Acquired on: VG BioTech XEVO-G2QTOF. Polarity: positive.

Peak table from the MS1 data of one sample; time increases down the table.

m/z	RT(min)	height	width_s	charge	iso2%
110.521	12.92	5.6e2	3	-	-
239.894	12.92	4.0e2	1	-	-
180.993	12.92	3.8e2	0	-	-
137.963	12.93	3.8e2	1	-	-
183.989	12.93	6.4e2	1	-	-
303.883	12.93	6.7e2	3	-	-
186.982	12.93	4.9e2	2	-	-
90.507	12.93	4.2e2	1	-	-
270.891	12.93	4.2e2	1	-	-
128.972	12.93	3.9e2	1	-	-
254.913	12.93	9.6e2	1	-	-
137.988	12.93	8.2e2	7	-	-
112.954	12.94	4.9e2	1	-	-
155.991	12.94	3.8e2	2	-	-
159.964	12.94	8.4e2	1	-	-
303.886	12.95	7.1e2	2	-	-
153.011	12.95	9.1e2	6	-	-
165.984	12.95	6.1e2	1	-	-
141.985	12.95	3.8e2	2	-	-
172.955	12.95	3.5e2	2	-	-
138.995	12.95	4.8e2	3	-	-
110.522	12.95	5.1e2	2	-	-
131.968	12.95	3.9e2	1	-	-
117.936	12.96	4.5e2	2	-	-
156.990	12.96	3.9e2	2	-	-
195.994	12.96	5.6e2	3	-	-
178.994	12.96	3.9e2	1	-	-
184.961	12.96	4.8e2	6	-	-
453.791	12.96	4.1e2	1	-	-
183.989	12.97	7.1e2	2	-	-
128.970	12.97	4.4e2	1	-	-
155.993	12.97	3.8e2	3	-	-
275.886	12.97	5.6e2	1	-	-
180.989	12.97	5.3e2	5	-	-
140.994	12.97	3.6e2	1	-	-
152.994	12.97	3.5e2	3	-	-
213.889	12.97	4.1e2	1	-	-
254.911	12.98	4.1e2	1	-	-
200.992	12.98	3.6e2	3	-	-
156.966	12.98	9.8e2	9	-	-
